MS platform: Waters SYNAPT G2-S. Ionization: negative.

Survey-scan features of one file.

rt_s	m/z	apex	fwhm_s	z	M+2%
447	351.216	5.0e3	40	1	-
447	359.166	3.7e3	13	-	-
447	481.235	2.3e3	25	-	-
447	427.151	1.8e3	13	-	-
452	413.211	2.0e4	12	-	-
452	441.205	8.3e3	12	-	-
452	411.196	7.6e3	25	-	-
452	395.201	7.5e3	17	1	-
452	453.205	6.5e3	20	-	-
452	353.195	3.7e3	21	1	-
455	512.259	2.4e5	17	1	-
455	535.243	9.0e3	17	-	-
455	255.628	6.1e3	13	-	-
455	183.138	2.0e3	13	-	-
460	445.236	3.6e3	28	1	-
463	421.220	2.6e4	20	1	7
472	469.276	4.4e3	37	1	15
475	397.219	8.9e3	12	1	8
475	288.616	4.1e3	45	2	-
483	325.181	3.3e4	28	1	6
488	293.176	1.8e4	20	1	8
488	447.232	2.2e3	12	-	-
492	265.145	3.1e3	122	1	-
495	455.240	1.2e4	12	1	-
495	441.246	2.7e3	20	-	-
503	449.248	8.9e4	16	-	-
516	573.172	2.0e3	15	1	-
528	473.275	5.9e3	33	1	7
528	371.238	1.8e3	25	-	-
540	395.242	7.0e3	33	1	10
548	299.256	2.0e4	12	1	-
568	194.905	2.6e3	134	-	-
568	114.934	2.2e3	142	-	-
568	342.868	2.2e3	61	-	-
573	116.928	4.9e4	145	-	-
573	117.928	5.5e3	150	-	-
573	216.852	4.7e3	37	-	-
573	274.882	3.2e3	74	1	-
573	256.844	2.9e3	33	-	-
573	199.850	1.9e3	42	-	-
577	271.225	3.5e3	29	-	-
580	340.199	2.7e3	65	-	-
585	238.833	5.4e3	73	-	-
585	222.839	3.3e3	85	-	-
585	431.185	2.5e3	49	1	-
589	306.819	2.7e3	72	1	-
593	339.196	1.1e4	70	-	-
602	100.933	1.1e4	238	-	-
609	355.152	3.1e4	15	1	-
617	144.923	1.1e4	178	1	-
617	200.857	7.0e3	121	-	-
622	312.832	2.3e3	93	-	-
625	307.191	2.7e3	40	1	-
642	337.201	2.6e3	36	1	-
645	383.184	1.1e4	20	1	-
658	265.146	6.7e4	28	1	5
658	297.150	6.1e3	49	1	7
658	333.131	3.3e3	25	1	-
738	620.832	1.9e3	104	-	-
754	381.227	2.0e3	36	1	-
771	321.171	1.1e4	28	1	6
771	389.156	1.8e3	28	1	-
791	134.894	8.1e3	105	-	-
791	136.891	2.7e3	145	-	-
794	311.165	5.1e4	17	1	3
794	309.171	9.3e3	20	1	-
794	379.151	4.0e3	25	1	-
794	279.161	3.2e3	17	-	-
794	788.751	3.2e3	20	1	32
794	321.207	2.9e3	20	-	-
794	568.820	2.9e3	68	-	-
794	293.176	2.7e3	20	-	-
794	720.765	2.6e3	25	-	-
794	348.890	2.4e3	60	-	-
794	500.835	2.2e3	65	-	-
799	332.918	8.8e3	29	-	-
799	484.862	5.2e3	25	-	-
799	264.932	4.5e3	65	-	-
799	704.793	4.2e3	17	-	-
799	840.765	4.0e3	17	1	-
799	636.807	3.9e3	17	-	-
799	416.876	3.7e3	53	-	-
799	652.779	2.1e3	29	-	-
803	316.944	4.3e4	17	-	-
803	112.985	3.2e4	16	-	-
803	180.972	1.5e4	20	-	-
806	187.941	3.7e3	12	-	-
806	231.930	2.4e3	20	-	-
815	116.928	3.2e4	17	-	-
815	117.928	3.7e3	17	-	-
815	168.989	1.8e3	17	-	-
828	145.930	1.6e4	41	-	-
828	235.924	7.7e3	53	1	-
828	352.849	5.8e3	32	1	5
828	101.941	3.6e3	44	-	-
831	420.835	3.2e3	36	1	7
831	356.826	2.8e3	36	-	-
835	424.812	2.1e3	43	1	11
